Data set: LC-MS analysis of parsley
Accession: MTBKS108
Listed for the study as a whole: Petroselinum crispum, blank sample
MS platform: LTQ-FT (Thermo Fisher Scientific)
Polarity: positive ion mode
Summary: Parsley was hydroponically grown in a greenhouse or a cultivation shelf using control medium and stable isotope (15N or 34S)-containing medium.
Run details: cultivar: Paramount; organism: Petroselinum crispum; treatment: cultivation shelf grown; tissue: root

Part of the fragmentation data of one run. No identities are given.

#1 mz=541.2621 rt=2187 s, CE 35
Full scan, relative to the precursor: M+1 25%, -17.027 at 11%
strong (>30%): 438.3373 456.1926

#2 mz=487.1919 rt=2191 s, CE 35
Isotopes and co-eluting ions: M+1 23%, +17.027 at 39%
strong (>30%): 325.2316 469.0518
medium (5-30%): 336.2419 358.2373 401.1621 433.4683 441.2559 443.2289 451.1322 478.0600

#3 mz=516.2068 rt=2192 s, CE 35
strong (>30%): 230.9852 249.0966 283.2142 302.9730 304.8699 336.9119 389.1620 407.1880 425.0142 472.3285

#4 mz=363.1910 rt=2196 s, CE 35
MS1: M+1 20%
strong (>30%): 234.1242 303.2360
medium (5-30%): 187.1119

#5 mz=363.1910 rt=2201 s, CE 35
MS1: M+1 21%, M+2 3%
strong (>30%): 234.1204 303.1885
weak (<5%): 187.0862

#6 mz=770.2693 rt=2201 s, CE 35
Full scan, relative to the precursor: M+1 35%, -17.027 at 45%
strong (>30%): 374.9741 393.0297 410.9054
medium (5-30%): 231.0478 248.9427 357.0618 392.4151 410.2421 428.8989 590.8227

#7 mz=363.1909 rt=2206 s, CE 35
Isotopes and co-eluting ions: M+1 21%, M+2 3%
strong (>30%): 234.1308 303.2058
medium (5-30%): 187.1795

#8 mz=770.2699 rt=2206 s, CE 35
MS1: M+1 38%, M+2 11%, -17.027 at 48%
strong (>30%): 375.0106 393.0389 410.8422
medium (5-30%): 231.0934 248.8963 357.0789 392.3383 428.9591 590.6683
weak (<5%): 271.0708

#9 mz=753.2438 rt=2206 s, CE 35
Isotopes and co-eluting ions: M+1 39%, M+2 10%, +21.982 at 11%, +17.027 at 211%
strong (>30%): 582.4258 583.5476 700.1057 735.2750
medium (5-30%): 418.3281 442.3728 577.1904 629.9882 722.2417 744.5253

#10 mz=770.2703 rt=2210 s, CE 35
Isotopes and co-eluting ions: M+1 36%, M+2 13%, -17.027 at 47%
strong (>30%): 375.0201 393.0465 410.4133 411.0880 590.8318
medium (5-30%): 231.1238 248.9677 270.9512 356.9674 428.9903

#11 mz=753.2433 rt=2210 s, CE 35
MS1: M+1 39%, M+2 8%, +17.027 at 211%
strong (>30%): 378.4055 525.8660 532.1719 582.5956 591.2891 621.4011 623.7832 693.0102 708.3790 735.5098

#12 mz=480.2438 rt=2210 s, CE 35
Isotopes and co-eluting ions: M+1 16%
strong (>30%): 462.3713
medium (5-30%): 294.8975 318.2043 333.1855 358.9198 361.2623 403.3335 434.7841 444.2792 463.3529

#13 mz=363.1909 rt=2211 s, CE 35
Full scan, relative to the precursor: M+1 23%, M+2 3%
strong (>30%): 234.1147 303.1879
medium (5-30%): 187.1537 235.1469 304.2873

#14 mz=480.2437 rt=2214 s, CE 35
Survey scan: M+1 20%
strong (>30%): 318.1430 444.3126 461.7558 462.4437
medium (5-30%): 283.2001 317.2919 361.2693 403.2320 413.8495 435.3533

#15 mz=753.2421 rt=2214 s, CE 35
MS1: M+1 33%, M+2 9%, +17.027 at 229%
strong (>30%): 350.3257 477.1553 520.8837 582.4456 624.1497 638.4759 672.9874 691.1536 734.7274
medium (5-30%): 677.4155

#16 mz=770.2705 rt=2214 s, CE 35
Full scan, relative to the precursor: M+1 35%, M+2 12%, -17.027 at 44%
strong (>30%): 392.9822 410.8814 412.0881
medium (5-30%): 231.1600 375.4314 376.2222 393.9890 429.8759 591.1640 591.9133

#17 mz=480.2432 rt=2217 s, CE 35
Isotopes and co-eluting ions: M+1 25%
strong (>30%): 318.2751 444.4130 462.4491
medium (5-30%): 258.7477 295.1142 422.2790 461.7042 463.3434 468.4203 470.8495

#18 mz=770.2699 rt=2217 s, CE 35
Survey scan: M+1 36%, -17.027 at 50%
strong (>30%): 374.9478 392.9595 394.0066 410.9005 411.9341
medium (5-30%): 230.9054 376.1478 429.0274 590.9846 591.7820

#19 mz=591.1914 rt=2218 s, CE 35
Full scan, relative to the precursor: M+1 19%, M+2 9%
strong (>30%): 260.2346 554.3865 572.2362 573.1821
medium (5-30%): 410.8411 428.2349 429.0702 443.3935 461.3320 516.8055

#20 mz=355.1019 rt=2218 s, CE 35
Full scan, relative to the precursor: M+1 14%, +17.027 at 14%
strong (>30%): 163.0197 193.0809
medium (5-30%): 337.2257
weak (<5%): 145.0764 311.1479

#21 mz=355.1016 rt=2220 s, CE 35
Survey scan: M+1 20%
strong (>30%): 162.9891
medium (5-30%): 193.0486 337.1806

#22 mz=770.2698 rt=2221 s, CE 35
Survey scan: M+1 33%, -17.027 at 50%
strong (>30%): 392.9235 394.0439 411.0568 412.0214 590.8300 679.6040 753.3481
medium (5-30%): 375.0099 591.9025 609.1750

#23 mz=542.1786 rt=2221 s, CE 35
strong (>30%): 506.2672 524.1345
medium (5-30%): 377.2876 395.2088
weak (<5%): 334.3127 413.2958 431.2477

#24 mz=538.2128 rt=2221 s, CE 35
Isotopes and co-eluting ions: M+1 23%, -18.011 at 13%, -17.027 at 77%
strong (>30%): 183.0334 320.8787 327.0844 339.0377 341.1663 345.0342 520.2222 521.0204
medium (5-30%): 309.1764 359.1315

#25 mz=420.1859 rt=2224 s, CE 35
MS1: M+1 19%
strong (>30%): 223.0388 258.8421 295.1039
medium (5-30%): 240.1293 240.8620 253.0402 257.8298 270.7903 288.1904 401.3324

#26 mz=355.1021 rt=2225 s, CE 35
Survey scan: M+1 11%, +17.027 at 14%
strong (>30%): 162.9833
medium (5-30%): 193.0412 337.0908
weak (<5%): 144.9800

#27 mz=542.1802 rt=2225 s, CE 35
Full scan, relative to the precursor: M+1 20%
strong (>30%): 506.2240 524.1206
medium (5-30%): 333.1697 377.2475 395.1094
weak (<5%): 249.0120 365.1819 413.1883 431.3015

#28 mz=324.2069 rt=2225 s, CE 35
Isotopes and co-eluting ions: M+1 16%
strong (>30%): 268.1320
weak (<5%): 212.1164

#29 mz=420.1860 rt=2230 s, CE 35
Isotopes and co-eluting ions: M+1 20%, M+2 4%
strong (>30%): 223.1332 258.9749 295.0768 402.7641
medium (5-30%): 240.9636 253.0188 258.3016 270.8984 288.0768 294.2662

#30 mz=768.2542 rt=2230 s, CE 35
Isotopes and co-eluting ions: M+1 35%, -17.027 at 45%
strong (>30%): 374.9910 392.9173 410.8176
medium (5-30%): 231.0895 270.9900 357.1258 391.2310 426.8791 588.8841 751.4086

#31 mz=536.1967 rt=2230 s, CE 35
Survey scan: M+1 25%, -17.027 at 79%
strong (>30%): 320.8016 339.0312 342.9943 518.8275
medium (5-30%): 163.0628 181.1626 223.1914 342.0539 357.0928 517.3484

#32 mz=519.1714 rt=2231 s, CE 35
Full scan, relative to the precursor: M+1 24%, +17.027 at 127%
strong (>30%): 253.0872 387.2907 483.1175 501.2871
medium (5-30%): 343.1989 454.6687 472.7543 487.7538 489.1651 500.5782

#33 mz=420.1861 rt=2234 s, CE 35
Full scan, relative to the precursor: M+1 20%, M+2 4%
strong (>30%): 222.9596 258.8803 294.8818
medium (5-30%): 133.0055 240.9927 252.9823 258.2362 270.7627 288.0124
weak (<5%): 150.0027

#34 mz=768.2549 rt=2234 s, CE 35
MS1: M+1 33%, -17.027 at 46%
strong (>30%): 392.8864 410.8754
medium (5-30%): 231.0028 248.9572 357.2250 375.0521 391.0432 409.0411 426.8636 588.5030

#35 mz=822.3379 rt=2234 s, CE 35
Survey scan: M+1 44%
strong (>30%): 643.8257 720.6926 726.3337 741.0040 745.7378 773.3211 792.7377 796.8593 804.3572 811.3653

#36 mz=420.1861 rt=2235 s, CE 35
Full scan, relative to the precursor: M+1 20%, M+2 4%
strong (>30%): 222.9248 258.9119 270.8667 294.9801 402.7773
medium (5-30%): 252.7789 258.2519 294.3219 296.0069 402.0250

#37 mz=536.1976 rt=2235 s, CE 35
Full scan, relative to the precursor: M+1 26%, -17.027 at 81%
strong (>30%): 320.9698 338.9666 342.3516 343.0093 518.7027
medium (5-30%): 181.0166 223.1675 356.7966 500.9030 517.6967

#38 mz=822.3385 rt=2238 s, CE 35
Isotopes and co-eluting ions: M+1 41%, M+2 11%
strong (>30%): 276.1921 419.3967 642.3313 699.7383 721.2167 726.5806 729.4440 778.7363 804.4793
medium (5-30%): 802.9988

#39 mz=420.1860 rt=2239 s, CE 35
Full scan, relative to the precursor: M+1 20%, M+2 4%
strong (>30%): 223.0411 258.8176 294.9508 402.7691
medium (5-30%): 224.0778 240.8379 257.8762 270.7956 294.2619 296.0847

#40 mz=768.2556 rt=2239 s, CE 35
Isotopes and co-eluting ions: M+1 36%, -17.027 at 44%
strong (>30%): 375.0858 393.0939 410.9622
medium (5-30%): 230.9899 391.0447 392.4752 409.1132 410.2507 426.9138 588.8148

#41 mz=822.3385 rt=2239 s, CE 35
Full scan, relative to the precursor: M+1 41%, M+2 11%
strong (>30%): 582.4139 647.2184 661.6182 735.5764 765.8350 766.4532 772.2280 801.1089 804.4627 810.2714

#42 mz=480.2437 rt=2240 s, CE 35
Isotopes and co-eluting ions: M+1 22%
strong (>30%): 413.7986 462.3491
medium (5-30%): 271.0045 389.9934 390.7022 399.1168 436.4478 444.1472 461.3347 470.4892

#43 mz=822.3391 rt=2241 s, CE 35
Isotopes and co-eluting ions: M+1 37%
strong (>30%): 381.1610 647.2223 684.2418 755.8994 759.5491 776.3443 779.3448 785.5853 788.7195 815.0305

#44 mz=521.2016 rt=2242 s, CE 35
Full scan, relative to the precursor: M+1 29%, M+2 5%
strong (>30%): 161.1212 163.0658 273.0671 311.2332 323.2217 341.1598 359.1992 503.2665
medium (5-30%): 315.2396 485.3129

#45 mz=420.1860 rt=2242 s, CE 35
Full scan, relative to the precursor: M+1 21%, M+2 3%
strong (>30%): 223.0108 224.0560 240.9303 258.9635 259.8885 294.9160 295.9477 403.1211
medium (5-30%): 270.7209 271.8778

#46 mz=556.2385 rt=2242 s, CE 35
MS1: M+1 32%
strong (>30%): 305.2568 341.1616 520.9870 537.4654
medium (5-30%): 234.2634 306.3100 323.1652 358.9544 520.1976 538.3561

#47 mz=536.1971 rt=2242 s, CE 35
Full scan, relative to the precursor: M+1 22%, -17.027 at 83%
strong (>30%): 339.0277 342.7637 518.7615
medium (5-30%): 181.1177 223.1551 321.2485 338.3434 357.0582 500.7516 518.0671

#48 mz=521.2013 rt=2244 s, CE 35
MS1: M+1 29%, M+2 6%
strong (>30%): 161.0896 163.1198 273.0195 311.1741 323.1726 341.1892 358.9202 485.2454 503.3848 511.9737

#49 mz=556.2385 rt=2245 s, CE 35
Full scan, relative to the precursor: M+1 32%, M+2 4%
strong (>30%): 305.2958 341.1656 521.1017
medium (5-30%): 234.1069 235.0854 311.2256 323.1516 358.9985 520.2536 537.4725

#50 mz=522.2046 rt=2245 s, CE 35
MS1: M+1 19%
strong (>30%): 163.0558 342.1786 342.8890
medium (5-30%): 180.8195 311.2116 324.1857 341.2974 360.1877 486.3271 504.3010

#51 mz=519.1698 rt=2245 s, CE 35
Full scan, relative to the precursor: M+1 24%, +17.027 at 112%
strong (>30%): 253.0900 271.0495 387.3291 483.1553 497.7297 500.4930 501.3812
medium (5-30%): 338.3406 342.9384 367.0799

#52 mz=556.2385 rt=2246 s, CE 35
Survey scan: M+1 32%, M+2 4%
strong (>30%): 341.1342 381.2333 520.9429 522.0344 538.3174
medium (5-30%): 305.2836 306.1668 342.1789 359.2969 539.3136

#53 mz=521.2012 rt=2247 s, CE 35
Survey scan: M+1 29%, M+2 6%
strong (>30%): 161.0322 163.0978 273.1304 311.1860 323.2304 341.2936 358.9257 485.3303 503.2504
medium (5-30%): 186.9972

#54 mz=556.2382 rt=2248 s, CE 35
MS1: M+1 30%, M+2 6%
strong (>30%): 341.1255 521.0062
medium (5-30%): 234.1680 235.1958 305.2701 311.1622 323.1626 359.1336 537.4374 538.3825

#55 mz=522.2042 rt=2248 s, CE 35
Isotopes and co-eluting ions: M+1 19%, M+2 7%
strong (>30%): 163.0556 342.2288 342.9073 486.2370 503.2493 504.3194
medium (5-30%): 180.9261 274.1883 347.1810 384.1500

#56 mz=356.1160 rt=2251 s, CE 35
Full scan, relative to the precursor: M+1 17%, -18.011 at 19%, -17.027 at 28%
strong (>30%): 338.0350
medium (5-30%): 320.1104

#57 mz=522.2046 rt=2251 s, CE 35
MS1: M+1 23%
strong (>30%): 162.9042 180.9067 273.0112 274.1645 343.1698 360.1721 486.0389 503.1462 504.1822
medium (5-30%): 324.1040

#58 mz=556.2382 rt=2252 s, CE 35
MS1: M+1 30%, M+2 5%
strong (>30%): 340.9877 342.1548 381.3026 520.9289 521.9240 538.4508
medium (5-30%): 306.3405 323.1091 358.8312 539.4144

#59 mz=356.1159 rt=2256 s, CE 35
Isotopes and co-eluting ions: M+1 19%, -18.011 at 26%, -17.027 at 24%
strong (>30%): 338.0186
medium (5-30%): 320.1094

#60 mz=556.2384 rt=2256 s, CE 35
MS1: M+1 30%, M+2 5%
strong (>30%): 341.2302 342.1076 381.1727 521.0108 522.0441 538.3630
medium (5-30%): 234.2473 305.2870 306.3546 539.2857

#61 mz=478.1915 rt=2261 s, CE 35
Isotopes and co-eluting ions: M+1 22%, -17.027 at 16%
strong (>30%): 320.9969 338.9927
medium (5-30%): 144.9643 162.9521 284.9607 302.1257 303.0589 320.3142 338.2438 460.4037

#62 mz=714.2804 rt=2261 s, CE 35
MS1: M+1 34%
strong (>30%): 211.0451 629.6288 676.8858 685.7598 695.3943 696.3458
medium (5-30%): 319.0309 546.7808 584.2616 678.3308

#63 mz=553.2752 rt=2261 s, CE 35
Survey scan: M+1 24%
strong (>30%): 234.1649 303.1918 507.2968
medium (5-30%): 176.9479
weak (<5%): 363.3378

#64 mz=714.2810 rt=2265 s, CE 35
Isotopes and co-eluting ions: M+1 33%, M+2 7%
strong (>30%): 211.0752 324.9030 519.9225 695.4127
medium (5-30%): 567.7021 581.5621 584.2712 640.5975 655.0938 669.7530

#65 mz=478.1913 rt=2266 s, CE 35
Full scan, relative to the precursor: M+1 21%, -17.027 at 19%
strong (>30%): 320.8787 339.0266
medium (5-30%): 144.9258 162.8884 285.1233 302.3326 319.9780 338.2497
weak (<5%): 303.1421 356.1216

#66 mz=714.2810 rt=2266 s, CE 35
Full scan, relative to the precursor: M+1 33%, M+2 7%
strong (>30%): 211.1444 324.9676 529.3841 537.3991 568.7305 697.2844
medium (5-30%): 212.0202 552.1826 670.3151 696.5406

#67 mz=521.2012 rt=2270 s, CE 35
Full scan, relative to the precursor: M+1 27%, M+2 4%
strong (>30%): 161.0770 273.1548 311.2545 323.1172 358.9771 503.2819
medium (5-30%): 162.0896 163.0904 485.1013 502.5399

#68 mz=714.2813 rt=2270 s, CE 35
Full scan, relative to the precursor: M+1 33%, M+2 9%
strong (>30%): 211.0952 324.8965
medium (5-30%): 335.7290 486.2971 612.8143 670.5156 678.5106 686.6706 695.2850 696.2656

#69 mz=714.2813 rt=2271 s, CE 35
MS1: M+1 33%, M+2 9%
strong (>30%): 211.0810 212.1242 325.0696
medium (5-30%): 633.4355 636.8242 649.3203 677.4594 679.0804 696.5304 697.4432

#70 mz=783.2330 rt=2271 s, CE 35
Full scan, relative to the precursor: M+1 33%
strong (>30%): 403.9998 451.4879 569.6116 607.6763 653.7202 667.4973 679.5285 697.3122 720.9421 764.7322

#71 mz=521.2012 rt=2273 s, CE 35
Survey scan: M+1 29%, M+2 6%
strong (>30%): 161.0555 162.0074 273.1513 323.1605 341.0731 345.2731 359.1666 485.1144 502.7896 503.4741

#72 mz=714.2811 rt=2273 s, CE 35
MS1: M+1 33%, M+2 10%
strong (>30%): 211.0675 212.1314 325.0359 486.7157
medium (5-30%): 372.2001 505.2946 553.3141 685.5829 691.6763 696.2395

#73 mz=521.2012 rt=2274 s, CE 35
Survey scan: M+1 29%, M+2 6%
strong (>30%): 324.8447 486.3795 503.4689 504.3456
medium (5-30%): 161.0977 162.9896 180.8662 332.8387 360.3367 513.5463

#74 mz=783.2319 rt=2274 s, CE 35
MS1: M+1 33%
strong (>30%): 620.4048 621.4685 729.3082 769.9050
medium (5-30%): 359.0258 573.5796 596.2682 618.1968 671.0480 765.6927

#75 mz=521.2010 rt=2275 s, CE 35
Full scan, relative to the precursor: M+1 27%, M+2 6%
strong (>30%): 161.1030 273.1703 311.2346 341.1466 359.2401 485.0634 503.0804
medium (5-30%): 163.1037 325.9720 512.0564

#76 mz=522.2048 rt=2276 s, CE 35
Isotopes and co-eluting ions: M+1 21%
strong (>30%): 342.7475 504.1628
medium (5-30%): 163.0654 180.8715 274.2250 325.1169 345.3978 486.2127 503.4150 504.7946

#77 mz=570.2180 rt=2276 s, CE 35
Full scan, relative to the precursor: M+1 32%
strong (>30%): 355.1849 372.9882
medium (5-30%): 337.1880 341.3492 393.2500 423.2352 488.8676 522.0676 551.3900 552.3080

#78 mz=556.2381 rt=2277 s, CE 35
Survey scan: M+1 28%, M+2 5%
strong (>30%): 341.1135 342.1473 358.8629 521.0294 521.9751
medium (5-30%): 324.2573 503.2449 504.2324 538.4588 539.3859

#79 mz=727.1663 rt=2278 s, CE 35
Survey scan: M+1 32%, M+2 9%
strong (>30%): 317.1233 479.1232
medium (5-30%): 271.0789 359.1415 433.1578 547.2121 565.1326 595.2269

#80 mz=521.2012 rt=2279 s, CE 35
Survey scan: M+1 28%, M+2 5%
strong (>30%): 342.7773
medium (5-30%): 162.8824 180.8532 274.1492 325.1302 360.0151 440.5116 485.2695 503.2968 504.2414

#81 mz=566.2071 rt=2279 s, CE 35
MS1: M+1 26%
strong (>30%): 211.0465
medium (5-30%): 169.9027 179.0532 320.8665 337.1165 354.9707 548.3820
weak (<5%): 339.1173 356.2117 547.1522

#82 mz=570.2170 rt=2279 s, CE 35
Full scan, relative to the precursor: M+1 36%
strong (>30%): 355.3032 373.0818
medium (5-30%): 248.9488 323.2273 343.1675 389.2385 407.1986 515.6050 551.6592 552.3224

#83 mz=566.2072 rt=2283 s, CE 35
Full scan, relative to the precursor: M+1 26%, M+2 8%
strong (>30%): 211.1377
medium (5-30%): 178.9686 321.0027 337.2737 338.9383 355.0413 547.7980 548.4554
weak (<5%): 320.2523 356.2145

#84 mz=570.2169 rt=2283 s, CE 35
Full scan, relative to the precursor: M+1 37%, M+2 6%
strong (>30%): 372.9762
medium (5-30%): 248.9730 341.2050 354.7690 355.3698 407.4898 441.2421 505.1682 551.3467 552.2587

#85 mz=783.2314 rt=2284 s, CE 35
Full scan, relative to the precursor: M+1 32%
strong (>30%): 393.1832 410.8402 573.2286 585.2730 620.3538 621.7677 729.1132 750.8494 765.2548 771.3724

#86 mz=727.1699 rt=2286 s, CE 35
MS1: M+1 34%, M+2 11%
strong (>30%): 317.0572 479.2388
medium (5-30%): 359.1600 547.2281 565.0883
weak (<5%): 433.2647 595.1941

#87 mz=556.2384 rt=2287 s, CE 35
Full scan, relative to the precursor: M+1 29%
strong (>30%): 341.0339 342.1924 520.4477 521.1644 522.0620
medium (5-30%): 323.1560 324.2317 358.8228 538.3215 539.2935

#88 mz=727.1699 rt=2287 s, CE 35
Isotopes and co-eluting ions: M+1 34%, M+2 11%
strong (>30%): 317.0896 479.1403
medium (5-30%): 318.2311 359.1442 480.1341 547.2189 565.1144 566.2073
weak (<5%): 433.2004 595.2882

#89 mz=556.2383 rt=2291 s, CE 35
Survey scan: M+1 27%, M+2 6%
strong (>30%): 341.0834 342.2266 520.9979 522.0648
medium (5-30%): 323.1550 358.7344 504.1760 513.2287 520.1840 538.4652

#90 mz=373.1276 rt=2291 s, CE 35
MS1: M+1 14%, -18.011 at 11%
strong (>30%): 343.0629 355.1622
medium (5-30%): 219.0254 299.1956 309.2789 311.1998 313.1905 325.1839 329.2816
weak (<5%): 356.6588

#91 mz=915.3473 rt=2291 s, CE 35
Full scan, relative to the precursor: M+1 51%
strong (>30%): 542.2560 571.1948 582.8415 735.6218 777.9511 844.5042 860.1086 882.5042
medium (5-30%): 524.4457 580.2217

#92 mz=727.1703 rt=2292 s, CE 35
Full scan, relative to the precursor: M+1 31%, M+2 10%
strong (>30%): 317.0720 318.1982 479.1357
medium (5-30%): 359.1442 480.2114 547.2188 565.1553 566.2377 595.2868
weak (<5%): 360.2126

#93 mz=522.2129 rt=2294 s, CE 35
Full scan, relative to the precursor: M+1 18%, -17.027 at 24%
strong (>30%): 342.8399
medium (5-30%): 162.9843 180.9942 223.1695 273.1546 341.3419 342.1086 503.0392 504.3049 505.1943

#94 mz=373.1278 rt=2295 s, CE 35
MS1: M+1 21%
strong (>30%): 343.0552 355.1667
medium (5-30%): 219.1267 311.2396 323.0847 325.2175 354.2528
weak (<5%): 313.3272 364.1509

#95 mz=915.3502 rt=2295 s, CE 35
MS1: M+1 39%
strong (>30%): 500.3470 762.1378 776.7797 889.1896 892.6240 897.5478
medium (5-30%): 684.4771 746.3719 752.7361 753.4703

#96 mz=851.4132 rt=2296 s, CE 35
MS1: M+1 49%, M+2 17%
strong (>30%): 455.3939 587.3962 629.3286 719.3814 761.4161
medium (5-30%): 497.3453 551.2958 641.4018 683.3214 701.5453

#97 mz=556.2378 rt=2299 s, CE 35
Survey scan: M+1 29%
strong (>30%): 305.2067 341.1661 503.1054 520.8054
medium (5-30%): 311.1310 323.2751 359.0923 519.7725 537.4512 538.2993

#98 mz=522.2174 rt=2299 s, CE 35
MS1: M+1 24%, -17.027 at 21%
strong (>30%): 342.9882
medium (5-30%): 163.0868 180.9047 273.1518 274.2246 325.0323 341.0851 342.1875 503.4332 504.2787

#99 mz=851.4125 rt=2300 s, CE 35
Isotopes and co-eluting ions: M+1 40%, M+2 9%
strong (>30%): 455.3613 587.3631 629.4086 719.3345 761.3848
medium (5-30%): 377.2688 497.3059 551.2731 683.2719 701.3821

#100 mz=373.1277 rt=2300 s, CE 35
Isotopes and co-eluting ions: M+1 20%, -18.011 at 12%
strong (>30%): 343.0327 355.1999
medium (5-30%): 219.0705 313.2433 325.2203
weak (<5%): 249.0451
